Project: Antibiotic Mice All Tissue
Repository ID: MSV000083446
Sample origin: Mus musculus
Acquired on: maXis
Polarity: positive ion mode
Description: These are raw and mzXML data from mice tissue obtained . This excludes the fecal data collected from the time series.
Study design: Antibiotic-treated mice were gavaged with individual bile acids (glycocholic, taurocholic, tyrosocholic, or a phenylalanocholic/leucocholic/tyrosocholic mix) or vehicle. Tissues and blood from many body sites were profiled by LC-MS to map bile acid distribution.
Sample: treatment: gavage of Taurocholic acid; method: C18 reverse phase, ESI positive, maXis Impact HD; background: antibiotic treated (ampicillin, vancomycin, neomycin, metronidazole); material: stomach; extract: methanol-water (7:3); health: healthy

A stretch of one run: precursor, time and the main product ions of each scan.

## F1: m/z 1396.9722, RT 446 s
{466.3284, 100}
{467.3389, 23}
{468.3401, 4}
{469.3537, 1}
{931.6518, 11}
{932.6419, 4}
{933.6489, 3}
{934.6721, 1}

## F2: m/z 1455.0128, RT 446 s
{466.3240, 4}
{466.3527, 5}
{496.3383, 5}
{524.2840, 5}
{524.3699, 100}
{525.3705, 33}
{526.3842, 6}
{550.3680, 2}
{931.6550, 3}
{932.6427, 2}
{989.6749, 12}
{990.6934, 5}
{990.7613, 3}
{991.6619, 7}

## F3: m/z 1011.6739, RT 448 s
{104.1074, 20}
{184.0759, 8}
{487.2662, 7}
{488.3037, 10}
{496.3315, 8}
{524.3690, 7}
{525.3831, 6}
{526.3658, 7}
{544.3342, 5}
{546.3536, 100}
{547.3466, 36}
{550.3850, 17}
{572.3667, 6}
{604.2273, 6}

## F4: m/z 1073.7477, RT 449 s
{104.1073, 19}
{163.0654, 5}
{184.0763, 14}
{506.3638, 6}
{524.3696, 57}
{525.3768, 25}
{546.3285, 8}
{546.3704, 9}
{550.3892, 100}
{551.3828, 19}
{552.3936, 7}
{572.3391, 6}
{572.3751, 6}
{1073.7429, 22}

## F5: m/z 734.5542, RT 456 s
{184.0731, 100}
{185.0775, 12}
{218.0276, 4}
{293.1897, 4}
{310.3024, 4}
{311.1941, 11}
{314.1539, 4}
{367.1808, 4}
{367.2184, 8}
{369.2260, 4}
{385.1927, 4}
{403.1755, 4}
{603.4447, 4}
{621.4346, 5}

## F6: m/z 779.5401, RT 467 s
{104.1094, 2}
{184.0773, 23}
{338.7383, 1}
{401.1594, 3}
{401.2701, 100}
{402.2728, 27}
{403.2479, 1}
{403.2812, 4}
{560.3845, 1}

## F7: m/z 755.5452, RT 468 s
{93.0748, 3}
{111.0756, 3}
{184.0739, 78}
{263.2500, 3}
{331.1840, 4}
{338.2796, 5}
{361.2720, 3}
{377.2615, 36}
{378.2755, 10}
{401.2067, 11}
{401.2704, 100}
{402.2754, 13}
{403.2728, 13}
{464.3492, 3}

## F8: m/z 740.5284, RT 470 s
{184.0735, 100}
{245.2227, 52}
{263.2346, 98}
{264.2372, 47}
{313.0959, 14}
{315.0867, 14}
{337.2700, 35}
{355.2838, 15}
{384.2377, 14}
{409.1984, 16}
{411.2033, 84}
{412.2088, 18}
{413.1965, 33}
{740.5206, 19}

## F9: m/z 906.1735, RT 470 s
{196.8665, 14}
{198.8688, 15}
{366.1347, 10}
{374.2554, 100}
{374.7615, 36}
{375.2613, 13}
{377.2776, 13}
{383.2562, 7}
{551.3199, 10}
{551.3492, 11}
{551.3936, 43}
{551.8907, 38}
{552.3470, 10}
{552.4049, 16}

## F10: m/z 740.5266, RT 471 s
{125.0052, 5}
{167.1055, 4}
{184.0741, 100}
{185.0704, 5}
{231.0268, 4}
{233.0260, 4}
{245.2129, 3}
{263.2374, 14}
{334.1740, 4}
{378.2851, 4}
{385.2429, 5}
{411.2126, 5}
{414.2074, 4}
{740.5334, 12}

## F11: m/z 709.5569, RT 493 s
{184.0730, 16}
{349.2707, 2}
{351.2188, 3}
{351.2473, 6}
{352.2505, 4}
{353.2642, 100}
{354.2694, 14}
{355.2735, 4}
{377.2745, 2}
{379.1790, 2}
{379.2002, 2}
{379.2802, 71}
{380.2763, 14}
{381.2923, 5}

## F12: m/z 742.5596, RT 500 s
{184.0732, 100}
{265.2507, 10}
{339.2901, 9}
{357.2971, 6}
{379.2838, 6}
{380.2825, 5}
{381.2876, 8}
{382.2909, 6}
{385.2662, 7}
{387.1849, 4}
{411.2191, 5}
{413.2252, 8}
{414.2161, 5}
{601.5247, 4}

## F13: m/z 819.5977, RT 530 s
{181.0861, 3}
{184.0701, 29}
{185.0698, 4}
{266.9973, 3}
{277.2047, 3}
{283.9985, 6}
{311.2508, 3}
{337.2743, 5}
{393.8930, 3}
{421.2370, 12}
{421.2834, 100}
{422.2805, 24}
{423.2809, 3}
{433.1637, 3}

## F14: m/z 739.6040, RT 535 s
{184.0763, 41}
{186.0667, 3}
{188.0522, 3}
{306.2864, 9}
{377.2750, 4}
{378.2624, 2}
{379.2837, 10}
{380.3004, 4}
{381.1828, 2}
{381.2992, 100}
{382.2530, 5}
{382.3155, 35}
{383.3002, 7}
{417.2016, 2}

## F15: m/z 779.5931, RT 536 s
{164.1641, 4}
{184.0751, 100}
{185.0687, 11}
{190.0313, 5}
{258.0981, 4}
{381.2949, 13}
{381.3300, 5}
{382.3121, 5}
{385.2311, 6}
{421.2940, 46}
{422.3009, 33}
{423.3040, 4}
{447.3347, 9}
{600.4769, 6}

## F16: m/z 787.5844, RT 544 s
{86.0948, 5}
{104.1090, 5}
{181.0245, 6}
{184.0721, 100}
{185.0704, 14}
{337.2384, 4}
{337.2796, 4}
{338.2831, 3}
{480.3359, 24}
{481.3306, 8}
{481.3638, 15}
{523.3853, 4}
{605.6104, 4}
{785.5595, 3}

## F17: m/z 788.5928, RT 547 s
{79.0580, 6}
{91.0550, 5}
{181.0329, 5}
{184.0740, 100}
{185.0746, 22}
{186.0687, 10}
{216.0511, 9}
{309.6637, 5}
{337.2875, 10}
{338.2643, 9}
{480.3319, 26}
{481.3754, 8}
{605.5261, 6}
{606.5496, 9}

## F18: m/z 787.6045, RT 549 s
{86.0995, 3}
{104.1078, 12}
{106.0570, 3}
{184.0724, 100}
{185.0715, 11}
{198.8497, 3}
{240.0932, 4}
{337.2674, 9}
{480.3418, 22}
{481.3273, 8}
{481.3745, 5}
{605.5435, 7}
{667.4592, 3}
{787.5934, 4}

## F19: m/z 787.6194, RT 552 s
{105.1096, 4}
{184.0725, 100}
{185.0769, 9}
{186.0858, 6}
{337.2658, 9}
{480.3462, 34}
{480.9294, 4}
{481.3182, 5}
{481.3574, 13}
{482.3364, 5}
{600.5030, 4}
{603.5499, 4}
{605.5469, 7}
{756.5725, 4}

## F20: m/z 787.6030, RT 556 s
{117.0786, 3}
{131.0715, 4}
{184.0264, 4}
{184.0703, 100}
{185.0761, 17}
{240.0988, 4}
{298.2424, 4}
{337.2719, 8}
{338.3177, 4}
{403.9948, 4}
{480.3434, 22}
{481.3520, 10}
{482.3574, 4}
{603.5275, 5}

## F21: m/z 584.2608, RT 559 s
{157.0991, 6}
{222.1254, 4}
{253.0932, 5}
{253.1190, 3}
{266.2007, 3}
{286.1280, 39}
{287.1266, 5}
{299.1378, 100}
{300.1432, 11}
{301.1503, 3}
{366.1751, 3}
{397.3587, 5}
{511.2279, 3}
{569.2392, 4}

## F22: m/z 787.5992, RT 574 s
{86.0931, 7}
{123.1124, 4}
{160.1413, 4}
{184.0281, 5}
{184.0712, 100}
{185.0775, 10}
{186.0959, 4}
{234.1857, 4}
{249.2621, 4}
{337.2744, 12}
{480.3350, 16}
{481.3433, 5}
{505.3204, 4}
{605.5696, 5}

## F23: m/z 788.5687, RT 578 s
{125.1168, 4}
{162.9095, 5}
{184.0262, 6}
{184.0725, 100}
{185.0688, 12}
{186.0755, 7}
{284.8028, 5}
{298.9250, 5}
{337.2768, 12}
{480.3090, 7}
{481.3508, 6}
{482.3158, 6}
{605.5451, 6}

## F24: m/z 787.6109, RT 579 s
{99.0844, 4}
{184.0725, 100}
{185.0399, 5}
{185.0748, 17}
{186.0808, 5}
{190.1408, 4}
{306.2751, 6}
{337.2622, 12}
{337.2978, 4}
{429.1333, 4}
{480.3503, 12}
{481.3535, 6}
{605.5413, 4}
{679.4374, 4}

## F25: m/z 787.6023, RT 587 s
{184.0712, 100}
{185.0756, 18}
{186.0759, 5}
{337.2681, 17}
{338.2607, 5}
{505.3633, 5}
{605.5002, 5}

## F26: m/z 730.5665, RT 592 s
{96.0331, 5}
{109.1037, 5}
{110.0562, 5}
{124.9824, 5}
{125.0008, 14}
{184.0724, 100}
{282.2799, 10}
{300.2761, 5}
{339.2895, 15}
{349.2117, 5}
{499.0064, 5}
{554.5185, 22}
{572.5263, 17}
{672.3353, 5}

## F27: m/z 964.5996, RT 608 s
{227.1681, 28}
{337.2753, 82}
{338.2802, 100}
{339.2834, 60}
{340.2943, 24}
{561.5163, 24}
{573.0334, 30}
{599.5074, 34}
{600.5255, 36}
{618.5294, 55}
{619.5403, 43}
{683.3749, 31}
{798.6161, 25}
{889.5642, 26}

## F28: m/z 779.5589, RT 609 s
{80.0576, 5}
{159.1172, 8}
{161.1205, 6}
{184.0721, 100}
{187.1514, 6}
{265.9953, 8}
{273.2486, 6}
{275.1796, 5}
{325.2580, 5}
{337.2664, 32}
{339.2898, 6}
{351.2050, 6}
{499.3634, 6}
{599.4684, 6}

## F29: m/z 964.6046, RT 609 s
{145.0504, 6}
{184.0627, 6}
{337.2319, 11}
{337.2664, 40}
{338.2067, 6}
{338.2733, 20}
{339.2185, 8}
{339.2468, 8}
{339.2765, 10}
{600.5034, 6}
{617.5181, 7}
{618.5137, 8}
{619.5172, 12}
{964.6030, 100}

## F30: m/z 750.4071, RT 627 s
{120.9671, 6}
{185.0833, 5}
{247.9573, 4}
{265.2286, 6}
{301.2093, 5}
{414.9833, 4}
{693.3395, 6}
{709.2661, 8}
{709.3069, 14}
{709.3764, 100}
{710.3756, 55}
{711.3765, 51}
{712.3775, 21}
{713.3813, 4}

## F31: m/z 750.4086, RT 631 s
{86.0965, 2}
{155.0226, 2}
{181.0865, 2}
{184.0724, 4}
{185.9621, 2}
{219.0832, 2}
{337.2735, 2}
{709.2929, 9}
{709.3795, 100}
{710.3867, 52}
{711.2977, 7}
{711.3846, 52}
{712.3780, 12}
{713.4134, 3}

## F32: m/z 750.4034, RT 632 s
{184.0640, 3}
{197.1031, 1}
{425.7055, 2}
{693.3557, 1}
{709.3749, 100}
{710.3793, 36}
{711.3720, 43}
{712.2252, 2}
{712.2830, 2}
{712.3763, 18}
{713.3828, 3}

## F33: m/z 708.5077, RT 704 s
{439.2050, 7}
{440.2017, 4}
{495.2658, 55}
{496.2666, 24}
{497.2655, 3}
{551.3250, 100}
{552.3295, 33}
{553.3293, 10}
{607.3897, 80}
{608.3895, 31}
{609.3993, 9}
{663.4542, 42}
{664.4523, 17}
{665.4537, 6}

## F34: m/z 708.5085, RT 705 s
{439.2054, 10}
{495.2643, 78}
{496.2681, 26}
{497.2715, 6}
{551.3270, 100}
{552.3311, 43}
{553.3293, 6}
{607.3895, 94}
{608.3960, 38}
{609.4022, 6}
{663.4526, 53}
{664.3914, 5}
{664.4584, 25}
{665.4639, 6}

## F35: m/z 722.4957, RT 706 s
{495.2271, 6}
{551.2854, 5}
{551.3346, 12}
{552.3094, 6}
{552.3389, 7}
{607.3868, 17}
{608.3775, 5}
{609.4011, 6}
{640.5020, 9}
{663.4471, 10}
{685.3684, 14}
{685.4323, 100}
{686.4188, 7}
{686.4698, 9}

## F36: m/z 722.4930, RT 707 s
{142.9412, 3}
{439.1981, 3}
{440.1831, 3}
{495.2580, 11}
{496.2299, 3}
{551.3259, 21}
{552.3336, 6}
{607.3853, 7}
{608.4061, 5}
{663.4459, 6}
{664.4600, 5}
{685.3035, 4}
{685.4354, 100}
{686.4372, 5}

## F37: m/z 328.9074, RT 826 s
{143.8633, 9}
{172.8594, 50}
{177.8731, 9}
{190.8765, 24}
{197.8911, 26}
{198.8902, 13}
{200.8740, 10}
{206.8941, 10}
{208.8845, 30}
{215.9001, 32}
{224.9019, 22}
{226.8939, 100}
{232.8602, 10}
{254.8930, 8}

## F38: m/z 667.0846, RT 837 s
{353.9501, 3}
{393.9684, 2}
{464.2635, 2}
{464.8256, 2}
{482.2397, 2}
{504.4322, 2}
{540.0184, 11}
{543.0079, 2}
{558.0256, 2}
{621.9010, 4}
{621.9623, 6}
{622.0359, 100}
{623.0361, 22}
{624.0408, 3}

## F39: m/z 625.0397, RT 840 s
{331.9561, 2}
{351.9583, 2}
{353.9579, 2}
{393.9772, 3}
{413.9779, 3}
{415.9760, 2}
{455.9904, 2}
{475.9972, 3}
{477.9904, 6}
{540.0057, 13}
{541.0111, 3}
{558.0143, 4}
{622.0291, 100}
{623.0334, 28}
